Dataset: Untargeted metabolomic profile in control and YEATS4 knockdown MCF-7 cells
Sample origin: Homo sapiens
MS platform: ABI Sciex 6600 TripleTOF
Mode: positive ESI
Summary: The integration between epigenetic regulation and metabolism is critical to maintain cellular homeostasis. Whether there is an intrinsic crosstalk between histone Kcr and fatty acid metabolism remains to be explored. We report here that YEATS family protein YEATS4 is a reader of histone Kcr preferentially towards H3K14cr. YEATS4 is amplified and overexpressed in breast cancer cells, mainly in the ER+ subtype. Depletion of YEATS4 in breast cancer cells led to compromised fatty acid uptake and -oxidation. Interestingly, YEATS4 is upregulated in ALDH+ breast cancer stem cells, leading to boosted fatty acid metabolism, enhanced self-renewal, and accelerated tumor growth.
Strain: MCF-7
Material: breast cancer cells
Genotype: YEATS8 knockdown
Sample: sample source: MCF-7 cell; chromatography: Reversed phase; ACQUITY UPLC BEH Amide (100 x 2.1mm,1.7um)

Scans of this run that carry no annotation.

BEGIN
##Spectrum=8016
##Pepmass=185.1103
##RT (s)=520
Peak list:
41.039 [55]
42.035 [30]
43.019 [22]
45.034 [84]
46.038 [37]
56.050 [94]
57.034 [43]
58.067 [763]
59.075 [22]
60.079 [37]
61.086 [111]
65.038 [37]
67.055 [268]
69.035 [47]
70.066 [461]
71.073 [63]
72.077 [244]
80.977 [30]
82.067 [55]
83.073 [30]
84.083 [999]
85.067 [37]
86.100 [30]
87.102 [839]
95.053 [22]
96.048 [30]
98.080 [362]
98.987 [685]
99.991 [22]
100.113 [22]
102.969 [87]
105.114 [110]
125.003 [726]
126.007 [323]
128.113 [78]
167.073 [37]
END

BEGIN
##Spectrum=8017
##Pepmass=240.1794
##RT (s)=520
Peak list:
45.033 [666]
58.065 [666]
70.068 [666]
71.072 [666]
73.031 [666]
84.084 [666]
87.103 [999]
89.064 [666]
98.977 [999]
113.076 [333]
114.977 [333]
115.095 [333]
115.919 [333]
117.049 [333]
118.056 [333]
119.065 [333]
123.031 [333]
125.006 [333]
125.113 [333]
126.097 [666]
127.040 [333]
128.109 [666]
128.916 [666]
129.059 [333]
132.073 [333]
134.058 [333]
136.942 [333]
138.975 [666]
140.177 [333]
140.825 [333]
180.982 [666]
194.059 [666]
197.139 [666]
208.106 [666]
231.997 [666]
240.183 [666]
END

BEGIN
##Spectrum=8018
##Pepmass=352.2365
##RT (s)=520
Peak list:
46.066 [354]
58.065 [354]
86.096 [354]
116.843 [177]
118.997 [177]
121.071 [177]
123.065 [177]
126.029 [177]
127.089 [177]
128.116 [354]
134.032 [177]
134.136 [177]
135.868 [177]
136.071 [177]
138.969 [177]
140.044 [177]
146.985 [177]
169.898 [177]
170.032 [177]
184.073 [354]
186.034 [354]
197.249 [177]
208.244 [177]
211.248 [177]
212.906 [177]
213.224 [177]
214.031 [177]
218.886 [177]
219.059 [354]
241.166 [354]
272.171 [177]
272.814 [177]
275.793 [177]
276.113 [354]
334.176 [885]
352.235 [999]
END

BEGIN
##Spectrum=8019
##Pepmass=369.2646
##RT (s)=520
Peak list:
58.067 [35]
84.083 [153]
116.110 [21]
126.092 [7]
128.111 [21]
144.105 [15]
213.128 [6]
226.165 [6]
241.164 [133]
258.192 [14]
296.211 [10]
324.201 [16]
351.260 [5]
369.264 [999]
END

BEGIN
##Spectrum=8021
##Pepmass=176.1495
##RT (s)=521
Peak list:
60.056 [170]
61.054 [29]
70.066 [815]
71.070 [999]
72.054 [21]
73.086 [29]
84.081 [98]
85.087 [136]
116.072 [23]
117.078 [42]
130.102 [20]
131.105 [46]
END

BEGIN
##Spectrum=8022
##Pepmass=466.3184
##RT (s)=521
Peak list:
59.078 [50]
70.069 [101]
71.070 [50]
83.967 [50]
84.081 [50]
107.066 [50]
131.103 [50]
149.063 [50]
174.047 [50]
179.113 [50]
200.942 [50]
206.060 [76]
231.080 [25]
235.122 [25]
236.812 [25]
239.084 [25]
240.179 [50]
240.776 [25]
240.994 [25]
241.158 [25]
241.773 [25]
242.112 [25]
247.203 [25]
258.011 [50]
264.147 [50]
314.976 [50]
316.197 [50]
343.038 [76]
345.040 [50]
347.936 [50]
351.263 [50]
368.017 [50]
369.269 [50]
436.024 [50]
437.378 [50]
466.322 [999]
END

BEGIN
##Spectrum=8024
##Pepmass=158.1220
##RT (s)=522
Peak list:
41.040 [248]
42.034 [96]
43.019 [72]
44.050 [121]
45.036 [72]
55.058 [48]
56.051 [207]
57.053 [96]
58.068 [72]
59.922 [48]
66.038 [48]
68.050 [121]
69.070 [72]
70.065 [899]
71.050 [48]
72.082 [817]
73.073 [48]
81.046 [121]
82.056 [238]
83.063 [879]
84.083 [538]
85.068 [158]
93.046 [548]
94.047 [162]
95.053 [255]
96.061 [48]
97.063 [48]
98.098 [121]
98.976 [272]
110.073 [999]
111.076 [310]
112.081 [699]
113.062 [48]
122.947 [48]
141.069 [48]
150.951 [48]
END

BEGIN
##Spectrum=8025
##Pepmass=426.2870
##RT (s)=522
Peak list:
64.962 [27]
70.066 [27]
84.087 [41]
97.031 [135]
122.077 [55]
123.082 [55]
127.117 [27]
136.067 [999]
151.127 [27]
196.234 [27]
250.102 [27]
258.135 [27]
271.217 [27]
276.153 [27]
303.994 [27]
304.995 [41]
306.056 [27]
329.119 [27]
351.244 [27]
353.230 [27]
426.292 [427]
END

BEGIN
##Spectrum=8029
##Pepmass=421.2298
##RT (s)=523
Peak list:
50.988 [500]
74.006 [500]
84.081 [500]
105.000 [500]
112.056 [500]
136.886 [500]
156.088 [500]
177.149 [250]
177.840 [250]
177.954 [500]
212.933 [250]
214.190 [250]
214.997 [250]
215.215 [250]
216.212 [250]
218.103 [250]
218.244 [250]
220.786 [250]
221.959 [250]
223.123 [250]
229.074 [500]
230.164 [250]
231.139 [250]
266.105 [500]
287.770 [500]
296.777 [500]
300.863 [500]
319.891 [500]
323.179 [500]
349.918 [500]
371.723 [500]
376.267 [500]
376.935 [500]
377.235 [999]
387.167 [500]
421.229 [500]
END

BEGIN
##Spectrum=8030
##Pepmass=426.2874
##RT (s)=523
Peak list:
42.044 [23]
58.067 [23]
70.068 [23]
84.084 [23]
97.028 [105]
101.063 [34]
122.074 [102]
123.079 [89]
130.089 [23]
136.066 [999]
192.075 [23]
194.043 [23]
196.817 [23]
221.817 [23]
250.095 [23]
271.210 [34]
276.160 [23]
277.802 [23]
300.220 [23]
336.879 [23]
351.262 [23]
358.854 [23]
382.283 [23]
388.706 [23]
400.954 [23]
408.199 [23]
426.289 [712]
END

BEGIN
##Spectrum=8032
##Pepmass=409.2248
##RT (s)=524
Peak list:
43.032 [230]
46.066 [230]
72.085 [351]
84.083 [461]
89.111 [230]
101.066 [230]
112.115 [230]
129.144 [351]
130.070 [230]
146.169 [999]
153.095 [351]
158.085 [461]
163.794 [230]
184.043 [230]
202.057 [230]
208.104 [230]
218.099 [230]
226.118 [351]
246.053 [230]
257.150 [121]
259.071 [230]
261.168 [121]
267.074 [121]
271.981 [121]
272.100 [121]
272.803 [121]
273.771 [121]
287.067 [230]
289.176 [582]
305.078 [230]
322.773 [230]
331.701 [230]
332.008 [351]
337.096 [230]
347.210 [230]
409.230 [351]
END

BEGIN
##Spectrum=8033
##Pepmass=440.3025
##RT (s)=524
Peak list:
66.086 [262]
84.081 [262]
142.086 [262]
147.123 [262]
155.956 [137]
156.086 [137]
158.071 [137]
164.065 [137]
168.907 [137]
169.886 [137]
193.019 [137]
202.071 [137]
202.249 [137]
202.845 [137]
203.798 [137]
206.068 [137]
206.884 [137]
207.837 [137]
208.080 [137]
209.132 [137]
212.208 [137]
215.217 [137]
215.902 [137]
219.196 [137]
246.179 [262]
259.073 [262]
296.090 [262]
320.945 [400]
325.234 [262]
343.246 [262]
362.953 [262]
381.237 [262]
398.319 [262]
405.249 [262]
407.430 [262]
440.304 [999]
END

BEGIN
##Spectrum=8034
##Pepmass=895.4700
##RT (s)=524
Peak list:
70.065 [999]
95.060 [999]
108.852 [999]
290.250 [523]
291.127 [523]
292.712 [523]
293.248 [523]
295.220 [523]
295.916 [523]
297.904 [523]
298.950 [523]
300.130 [523]
300.707 [523]
301.371 [523]
304.968 [523]
320.661 [999]
323.205 [523]
333.752 [999]
355.670 [999]
444.682 [999]
470.461 [999]
484.186 [523]
490.758 [523]
496.202 [523]
496.684 [523]
497.085 [523]
497.496 [523]
498.484 [523]
499.595 [523]
642.811 [999]
643.295 [523]
645.675 [523]
719.935 [999]
760.391 [999]
873.457 [999]
895.478 [999]
END

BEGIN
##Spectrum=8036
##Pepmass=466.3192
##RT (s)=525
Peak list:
46.065 [25]
84.083 [48]
94.046 [16]
94.924 [16]
100.133 [16]
105.101 [16]
119.131 [16]
126.096 [25]
129.833 [16]
147.074 [16]
150.974 [16]
198.115 [16]
200.944 [25]
204.984 [16]
206.056 [25]
223.138 [41]
240.183 [16]
267.170 [32]
292.176 [16]
295.706 [16]
306.243 [16]
309.354 [25]
320.014 [16]
320.371 [16]
327.156 [16]
336.103 [16]
340.705 [16]
341.039 [16]
343.033 [25]
344.028 [25]
345.019 [32]
351.260 [32]
368.039 [25]
369.259 [51]
372.984 [16]
466.313 [999]
END

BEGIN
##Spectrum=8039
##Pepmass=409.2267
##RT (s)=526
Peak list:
70.068 [120]
72.082 [691]
84.081 [285]
98.097 [200]
99.093 [80]
100.081 [80]
101.110 [120]
110.098 [80]
112.115 [554]
127.127 [80]
128.062 [160]
129.141 [371]
130.077 [200]
132.086 [80]
135.098 [80]
142.039 [120]
146.172 [936]
164.936 [120]
184.046 [342]
185.112 [80]
201.077 [80]
202.061 [382]
215.087 [160]
218.101 [160]
226.114 [160]
228.164 [120]
234.095 [120]
245.192 [120]
259.119 [160]
276.148 [120]
289.188 [999]
304.099 [120]
329.124 [160]
330.201 [120]
347.226 [394]
409.230 [200]
END

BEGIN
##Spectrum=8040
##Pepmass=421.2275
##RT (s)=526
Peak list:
70.068 [140]
71.086 [140]
72.082 [140]
95.071 [140]
110.073 [140]
112.054 [140]
113.071 [140]
130.074 [999]
146.172 [140]
170.984 [140]
187.135 [140]
206.056 [140]
214.056 [70]
214.914 [70]
217.017 [70]
218.122 [70]
222.769 [70]
231.144 [140]
255.146 [140]
281.079 [70]
282.197 [70]
282.863 [140]
288.149 [280]
289.128 [280]
295.268 [140]
300.856 [140]
301.746 [140]
306.159 [210]
315.101 [140]
341.133 [140]
353.841 [140]
360.214 [140]
376.278 [140]
377.233 [809]
403.028 [140]
403.217 [140]
END

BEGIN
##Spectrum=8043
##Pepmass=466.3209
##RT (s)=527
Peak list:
70.065 [22]
84.085 [36]
103.963 [11]
132.850 [11]
135.083 [11]
154.127 [11]
156.081 [11]
159.115 [11]
167.804 [11]
170.159 [11]
171.159 [11]
174.043 [11]
174.914 [11]
189.894 [11]
200.944 [11]
201.891 [11]
210.785 [11]
215.021 [11]
220.893 [11]
221.807 [11]
223.140 [34]
223.774 [11]
238.027 [11]
240.174 [17]
240.865 [11]
244.049 [11]
254.087 [11]
260.922 [11]
319.999 [17]
345.027 [28]
351.255 [36]
368.034 [17]
369.253 [52]
406.922 [17]
431.093 [17]
466.322 [999]
END

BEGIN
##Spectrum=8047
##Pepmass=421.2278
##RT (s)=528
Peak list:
43.054 [93]
84.081 [93]
107.923 [93]
109.077 [93]
110.073 [93]
112.053 [146]
116.057 [93]
119.020 [93]
130.072 [613]
137.096 [146]
148.917 [93]
150.037 [93]
156.084 [146]
187.134 [146]
191.110 [93]
192.117 [93]
200.068 [93]
208.141 [93]
226.190 [93]
231.146 [333]
250.197 [93]
256.969 [146]
270.271 [93]
272.167 [93]
282.856 [186]
288.151 [146]
289.140 [240]
304.097 [93]
306.031 [93]
306.156 [280]
332.969 [146]
360.211 [373]
376.278 [146]
377.235 [999]
403.211 [146]
421.229 [306]
END

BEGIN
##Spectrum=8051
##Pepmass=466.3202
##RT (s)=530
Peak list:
69.036 [12]
84.081 [48]
128.109 [12]
135.086 [12]
179.113 [12]
223.144 [15]
240.181 [15]
243.948 [12]
245.181 [12]
257.030 [7]
274.162 [7]
280.100 [7]
285.073 [7]
288.333 [7]
292.166 [7]
304.065 [12]
306.193 [7]
314.158 [7]
317.119 [7]
319.102 [7]
323.205 [7]
343.020 [12]
344.894 [7]
345.032 [15]
349.933 [7]
351.249 [39]
361.270 [7]
368.033 [7]
369.266 [34]
369.961 [7]
371.089 [7]
373.451 [7]
388.836 [7]
391.221 [7]
401.722 [7]
466.324 [999]
END

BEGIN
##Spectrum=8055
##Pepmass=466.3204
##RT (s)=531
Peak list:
46.065 [6]
55.890 [6]
70.068 [6]
71.053 [6]
73.049 [6]
84.083 [59]
85.953 [6]
89.066 [6]
90.959 [6]
95.094 [6]
97.961 [6]
105.996 [6]
110.102 [6]
118.092 [6]
119.091 [6]
179.113 [10]
223.144 [16]
240.174 [13]
273.818 [10]
280.149 [6]
288.968 [6]
295.698 [6]
296.315 [6]
317.109 [6]
320.012 [6]
323.253 [6]
332.710 [6]
343.025 [10]
344.036 [6]
345.022 [10]
351.244 [41]
354.375 [6]
362.102 [6]
368.047 [16]
369.264 [33]
466.318 [999]
END

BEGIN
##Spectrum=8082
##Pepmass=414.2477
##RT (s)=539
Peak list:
70.065 [958]
84.047 [583]
87.046 [291]
102.059 [458]
103.022 [291]
114.055 [291]
126.908 [291]
132.911 [291]
133.025 [291]
136.066 [999]
136.168 [291]
139.060 [291]
144.068 [458]
155.081 [291]
165.142 [291]
195.854 [291]
204.079 [291]
246.110 [583]
247.108 [583]
248.085 [458]
259.216 [583]
265.111 [458]
265.883 [291]
268.030 [291]
271.129 [291]
276.917 [291]
277.219 [291]
279.105 [458]
285.889 [291]
291.093 [291]
294.698 [291]
295.116 [291]
295.319 [291]
295.957 [291]
296.097 [458]
297.889 [291]
END

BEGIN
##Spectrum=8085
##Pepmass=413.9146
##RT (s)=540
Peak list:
46.068 [285]
70.067 [999]
84.046 [693]
104.107 [143]
115.093 [143]
118.053 [143]
119.945 [143]
127.039 [143]
130.966 [143]
136.066 [530]
142.183 [143]
144.067 [143]
150.111 [143]
156.142 [143]
158.941 [143]
159.869 [143]
162.886 [143]
172.124 [143]
175.101 [143]
185.163 [143]
186.084 [143]
187.076 [224]
208.090 [224]
238.930 [143]
246.106 [285]
247.088 [143]
248.083 [285]
248.943 [143]
252.135 [143]
255.203 [143]
259.215 [143]
264.117 [285]
279.098 [367]
304.197 [224]
353.219 [224]
382.752 [224]
END

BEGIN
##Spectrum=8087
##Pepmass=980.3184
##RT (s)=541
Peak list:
41.941 [785]
119.888 [500]
122.875 [500]
134.828 [500]
139.101 [500]
209.015 [500]
209.237 [500]
214.755 [500]
256.278 [500]
256.798 [500]
260.080 [500]
263.151 [500]
290.918 [500]
309.922 [500]
351.689 [500]
352.081 [500]
355.081 [500]
390.778 [500]
393.210 [500]
424.506 [500]
426.410 [500]
429.107 [999]
432.912 [500]
466.463 [500]
468.265 [500]
520.612 [500]
531.341 [500]
583.812 [500]
584.954 [500]
675.800 [500]
698.663 [500]
765.649 [500]
776.146 [500]
777.387 [500]
784.149 [500]
796.690 [500]
END

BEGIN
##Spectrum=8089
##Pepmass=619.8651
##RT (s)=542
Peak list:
70.065 [44]
110.075 [28]
113.873 [28]
116.912 [28]
126.965 [28]
127.103 [28]
130.134 [28]
137.014 [28]
170.797 [28]
189.851 [28]
210.895 [28]
265.148 [28]
271.909 [28]
302.767 [28]
303.758 [28]
320.242 [28]
327.753 [44]
328.960 [28]
330.264 [28]
384.944 [28]
385.076 [28]
386.241 [28]
391.009 [28]
399.913 [28]
401.353 [28]
402.787 [28]
432.240 [28]
432.514 [28]
437.077 [28]
437.521 [28]
439.823 [28]
440.221 [28]
456.218 [28]
597.330 [57]
611.349 [44]
619.861 [999]
END

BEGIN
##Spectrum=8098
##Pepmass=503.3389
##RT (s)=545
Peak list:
81.873 [40]
95.012 [40]
97.033 [40]
99.123 [40]
100.079 [64]
103.140 [40]
112.947 [40]
113.120 [40]
119.877 [40]
126.061 [40]
126.902 [40]
131.125 [40]
169.100 [40]
174.822 [40]
177.106 [40]
178.821 [40]
181.974 [40]
187.013 [40]
221.265 [40]
228.181 [40]
254.768 [40]
257.269 [40]
260.028 [40]
264.773 [40]
266.910 [40]
278.718 [40]
286.298 [40]
318.926 [64]
324.692 [40]
331.701 [40]
341.106 [40]
354.081 [81]
356.770 [40]
375.234 [81]
423.866 [64]
503.342 [999]
END

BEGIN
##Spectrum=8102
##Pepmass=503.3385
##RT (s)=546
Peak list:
84.081 [29]
97.032 [19]
100.079 [37]
104.952 [19]
113.046 [19]
115.974 [19]
117.102 [19]
122.074 [19]
127.923 [19]
147.867 [19]
164.934 [19]
165.205 [19]
166.142 [19]
169.100 [37]
174.141 [19]
182.182 [19]
228.177 [29]
254.723 [19]
256.967 [19]
258.906 [19]
259.134 [19]
262.997 [29]
266.872 [19]
283.284 [19]
287.972 [19]
289.032 [19]
328.906 [19]
329.108 [19]
336.798 [19]
342.036 [19]
344.014 [19]
354.073 [53]
357.224 [19]
357.747 [19]
375.240 [61]
503.336 [999]
END

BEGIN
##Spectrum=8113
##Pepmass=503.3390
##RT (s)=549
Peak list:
58.065 [11]
63.065 [7]
84.966 [7]
93.115 [7]
100.079 [100]
113.887 [7]
117.107 [18]
161.128 [11]
169.106 [47]
226.287 [11]
228.179 [52]
231.864 [11]
246.192 [11]
290.183 [11]
298.144 [14]
335.116 [7]
343.215 [7]
348.080 [7]
354.086 [18]
357.014 [7]
357.227 [11]
362.677 [7]
373.277 [7]
375.237 [99]
376.932 [7]
385.741 [7]
390.426 [7]
407.007 [7]
407.466 [7]
408.375 [7]
414.864 [7]
418.300 [7]
420.972 [7]
444.264 [11]
501.793 [11]
503.337 [999]
END

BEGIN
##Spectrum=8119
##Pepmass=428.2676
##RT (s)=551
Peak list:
97.031 [35]
129.104 [32]
136.067 [999]
178.067 [43]
232.091 [40]
347.108 [29]
348.088 [184]
END

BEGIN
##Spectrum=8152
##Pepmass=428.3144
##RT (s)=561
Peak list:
84.082 [87]
97.029 [34]
129.107 [80]
130.089 [43]
136.065 [999]
147.116 [26]
232.080 [24]
275.219 [24]
348.087 [114]
428.310 [62]
END

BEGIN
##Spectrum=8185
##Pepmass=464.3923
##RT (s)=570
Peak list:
46.065 [745]
71.086 [428]
73.048 [444]
85.102 [285]
93.055 [111]
114.148 [111]
127.152 [174]
147.067 [444]
149.028 [174]
153.876 [111]
159.177 [111]
169.142 [111]
174.041 [111]
212.830 [111]
217.818 [111]
223.070 [174]
244.020 [111]
247.950 [111]
252.085 [174]
256.255 [111]
258.715 [111]
261.910 [111]
264.050 [111]
302.075 [174]
302.364 [111]
309.883 [111]
317.892 [111]
340.408 [111]
341.041 [222]
342.044 [174]
343.024 [999]
345.112 [111]
346.105 [111]
361.027 [174]
378.745 [111]
431.104 [285]
END

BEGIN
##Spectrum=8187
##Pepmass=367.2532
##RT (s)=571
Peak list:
43.017 [52]
60.930 [35]
69.035 [35]
72.079 [35]
76.901 [35]
86.901 [35]
97.889 [35]
105.076 [35]
106.975 [35]
135.055 [35]
139.078 [35]
144.169 [35]
147.108 [35]
167.076 [70]
169.107 [35]
176.148 [999]
181.987 [70]
184.187 [35]
188.079 [35]
190.091 [242]
204.143 [35]
206.098 [35]
229.148 [35]
243.160 [35]
244.165 [849]
245.055 [35]
246.924 [35]
253.936 [35]
262.179 [52]
280.742 [35]
304.204 [35]
305.708 [35]
307.702 [35]
308.213 [100]
330.974 [35]
335.721 [35]
END

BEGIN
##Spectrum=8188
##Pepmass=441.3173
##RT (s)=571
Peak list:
49.997 [169]
57.070 [169]
80.986 [169]
87.045 [169]
109.074 [169]
156.084 [169]
164.078 [169]
173.111 [169]
179.796 [169]
193.221 [169]
208.075 [169]
220.079 [169]
225.096 [169]
236.215 [169]
244.167 [169]
257.061 [169]
273.122 [169]
279.065 [169]
286.065 [169]
289.814 [169]
290.860 [169]
291.126 [253]
297.016 [84]
297.292 [84]
316.006 [169]
330.808 [169]
343.071 [169]
356.358 [169]
361.104 [169]
388.415 [169]
389.354 [169]
392.981 [169]
404.052 [169]
408.380 [169]
415.488 [169]
441.312 [999]
END

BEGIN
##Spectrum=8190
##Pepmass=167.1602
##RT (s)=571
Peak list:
41.005 [500]
43.055 [428]
45.047 [428]
45.999 [428]
55.893 [500]
59.056 [428]
69.046 [500]
85.000 [999]
94.070 [500]
95.045 [500]
107.066 [500]
111.055 [999]
113.011 [500]
114.113 [428]
114.971 [428]
115.156 [428]
116.137 [428]
117.998 [428]
121.096 [428]
122.064 [999]
124.090 [428]
124.907 [428]
125.076 [428]
126.947 [428]
130.067 [428]
131.065 [428]
132.063 [428]
132.823 [428]
134.038 [428]
135.092 [500]
137.078 [428]
147.922 [428]
149.078 [428]
149.863 [428]
152.110 [500]
167.159 [999]
END

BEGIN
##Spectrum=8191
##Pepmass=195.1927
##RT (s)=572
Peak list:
45.034 [400]
56.054 [200]
83.061 [400]
94.062 [200]
96.043 [200]
109.087 [200]
119.862 [200]
120.971 [200]
123.093 [200]
127.999 [200]
129.017 [200]
130.140 [171]
130.987 [171]
131.929 [171]
135.043 [200]
135.935 [171]
136.091 [200]
137.111 [200]
138.120 [200]
139.132 [400]
140.021 [171]
140.972 [171]
147.946 [171]
148.860 [171]
149.117 [200]
150.047 [200]
153.973 [171]
157.848 [171]
158.969 [171]
159.812 [171]
159.931 [171]
163.048 [200]
163.937 [171]
165.143 [171]
179.169 [200]
195.195 [999]
END

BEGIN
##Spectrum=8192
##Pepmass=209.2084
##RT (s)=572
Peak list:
56.081 [250]
67.995 [250]
69.050 [250]
82.051 [250]
90.051 [250]
93.072 [250]
106.066 [500]
112.085 [250]
119.084 [250]
122.066 [250]
124.071 [250]
127.101 [250]
135.969 [250]
136.913 [214]
137.107 [214]
138.123 [250]
140.001 [214]
140.107 [214]
143.096 [214]
143.841 [214]
148.053 [214]
149.081 [250]
151.127 [214]
152.103 [214]
153.139 [250]
153.916 [250]
164.104 [250]
173.948 [250]
175.049 [250]
178.119 [250]
179.160 [250]
184.962 [250]
192.111 [250]
193.157 [500]
194.162 [999]
195.160 [250]
END

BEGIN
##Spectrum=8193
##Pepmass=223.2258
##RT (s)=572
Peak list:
47.012 [86]
56.051 [86]
73.033 [86]
88.023 [999]
92.061 [86]
96.959 [86]
98.978 [172]
99.968 [86]
109.076 [86]
121.031 [86]
134.026 [172]
136.948 [86]
138.977 [86]
149.025 [259]
151.877 [74]
152.092 [74]
152.835 [74]
153.179 [86]
154.106 [74]
158.039 [86]
163.202 [74]
163.843 [74]
164.935 [74]
165.120 [86]
165.801 [74]
167.156 [74]
169.144 [74]
170.863 [74]
171.937 [74]
174.870 [86]
177.012 [86]
178.098 [86]
180.974 [86]
207.186 [86]
209.181 [172]
223.227 [172]
END

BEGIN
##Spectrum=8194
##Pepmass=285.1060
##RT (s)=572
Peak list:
56.036 [109]
59.004 [109]
69.071 [109]
69.914 [109]
71.876 [109]
81.046 [109]
88.022 [219]
95.087 [109]
98.981 [109]
107.066 [109]
110.078 [109]
112.890 [109]
114.047 [109]
118.948 [219]
122.094 [109]
125.152 [109]
142.007 [109]
150.921 [109]
152.018 [109]
156.956 [109]
168.009 [219]
172.101 [109]
176.103 [109]
190.981 [109]
194.017 [109]
196.040 [109]
198.185 [109]
199.245 [109]
203.022 [109]
207.796 [109]
209.106 [109]
223.982 [219]
241.080 [219]
253.081 [328]
267.087 [219]
268.101 [999]
END

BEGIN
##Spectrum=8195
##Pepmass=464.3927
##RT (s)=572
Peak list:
46.066 [999]
134.879 [250]
136.066 [250]
137.061 [250]
147.072 [250]
151.096 [250]
159.871 [250]
162.030 [250]
164.027 [250]
167.039 [250]
169.140 [500]
193.815 [250]
195.168 [250]
196.149 [250]
198.118 [250]
202.842 [500]
204.259 [250]
209.041 [250]
214.815 [250]
221.130 [500]
225.077 [250]
226.817 [250]
229.995 [250]
240.945 [250]
243.976 [250]
252.085 [250]
259.251 [250]
262.932 [250]
326.283 [250]
326.989 [500]
333.995 [250]
341.038 [749]
342.914 [250]
343.032 [999]
386.823 [500]
440.017 [500]
END

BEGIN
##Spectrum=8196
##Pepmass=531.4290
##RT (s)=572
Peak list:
105.008 [999]
137.177 [500]
141.057 [500]
168.164 [500]
168.804 [500]
169.200 [999]
171.972 [500]
173.100 [500]
175.075 [500]
184.078 [999]
188.938 [500]
191.212 [500]
243.280 [500]
246.951 [500]
247.863 [500]
255.922 [500]
257.059 [500]
261.096 [500]
261.983 [500]
271.999 [500]
273.192 [500]
283.735 [500]
289.043 [500]
289.306 [500]
293.235 [500]
304.920 [500]
305.738 [500]
326.750 [500]
345.232 [500]
345.846 [500]
350.806 [999]
361.120 [500]
362.898 [500]
453.843 [500]
460.792 [500]
469.019 [500]
END

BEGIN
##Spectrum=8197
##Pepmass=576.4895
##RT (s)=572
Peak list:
105.001 [999]
134.957 [500]
157.068 [500]
163.067 [500]
175.842 [500]
188.160 [500]
195.113 [500]
200.981 [500]
205.912 [500]
206.946 [500]
209.060 [500]
235.106 [999]
247.848 [500]
251.171 [500]
253.950 [500]
258.722 [500]
263.952 [500]
264.313 [500]
267.845 [500]
273.194 [500]
285.093 [500]
340.971 [500]
345.227 [999]
348.123 [999]
418.150 [500]
419.059 [500]
419.303 [500]
426.778 [500]
427.312 [500]
427.716 [500]
439.925 [500]
448.711 [500]
467.358 [500]
479.129 [500]
498.811 [999]
511.474 [999]
END
